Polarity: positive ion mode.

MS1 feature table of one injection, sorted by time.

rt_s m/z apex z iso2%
880 607.594 8.1e0 - -
880 522.502 1.5e1 - -
880 683.378 1.4e1 - -
880 685.147 1.2e1 - -
881 182.968 3.4e1 - -
881 186.981 3.3e1 - -
881 302.977 2.7e1 - -
881 606.580 1.2e1 - -
881 149.031 9.1e0 - -
881 737.210 5.1e0 - -
881 101.511 1.3e1 - -
881 113.971 8.1e0 - -
881 560.513 7.1e0 - -
882 642.601 1.1e1 - -
882 125.971 8.1e0 - -
882 620.614 1.3e1 - -
883 467.284 3.8e1 - -
883 506.260 2.3e1 - -
883 290.609 1.9e1 - -
883 536.518 1.4e1 - -
883 422.386 6.1e0 - -
884 271.598 9.1e0 - -
884 568.603 8.1e0 - -
884 154.966 1.0e1 - -
884 137.965 9.1e0 - -
885 507.275 4.3e1 - -
885 141.987 3.7e1 - -
885 115.967 2.3e1 - -
885 641.112 1.3e1 - -
885 478.450 9.1e0 - -
885 182.191 7.1e0 - -
885 285.926 6.1e0 - -
885 186.984 2.6e1 - -
885 165.991 2.2e1 - -
886 354.336 2.7e1 - -
886 506.273 2.5e1 - -
886 480.452 1.5e1 - -
886 566.575 1.5e1 - -
886 534.502 1.4e1 - -
886 576.570 1.3e1 - -
886 102.132 1.2e1 - -
886 604.610 1.0e1 - -
886 540.566 9.3e0 - -
886 354.932 6.1e0 - -
887 271.102 3.7e1 - -
887 685.128 1.4e1 - -
887 338.349 1.3e1 - -
887 967.538 1.3e1 - -
887 158.971 1.3e1 - -
887 215.900 6.4e0 - -
887 145.959 2.6e1 - -
887 485.287 2.1e1 - -
887 291.609 1.3e1 - -
887 662.661 8.1e0 - -
888 182.967 3.9e1 - -
888 492.457 9.1e0 - -
888 100.957 9.1e0 - -
888 558.524 6.1e0 - -
888 637.322 2.5e1 - -
888 687.130 1.5e1 - -
888 113.962 9.1e0 - -
888 494.803 7.1e0 - -
889 245.885 3.9e1 - -
889 352.186 1.5e1 - -
889 542.207 1.8e1 - -
889 552.538 1.4e1 - -
890 286.914 1.9e1 - -
890 102.130 1.5e1 - -
890 538.540 1.4e1 - -
890 574.541 1.3e1 - -
890 550.529 1.1e1 - -
890 156.995 1.1e1 - -
891 101.073 2.9e1 - -
891 302.976 2.7e1 - -
892 101.508 1.3e1 - -
892 682.152 6.1e0 - -
892 182.962 3.9e1 - -
892 110.020 2.4e1 - -
892 508.480 1.7e1 - -
892 117.965 1.2e1 - -
892 676.675 1.0e1 - -
892 290.608 1.0e1 - -
892 544.207 8.1e0 - -
893 467.282 2.5e1 - -
893 506.266 2.2e1 - -
893 270.607 1.5e1 - -
893 547.506 7.1e0 - -
894 270.099 4.4e1 - -
894 637.317 1.9e1 - -
894 480.459 1.9e1 - -
894 482.471 1.7e1 - -
894 102.508 5.3e0 - -
894 507.273 3.9e1 - -
894 448.251 3.2e1 - -
894 578.583 1.5e1 - -
895 186.989 3.2e1 - -
895 165.997 2.1e1 - -
895 536.518 1.7e1 - -
895 532.490 1.6e1 - -
895 637.656 1.0e1 - -
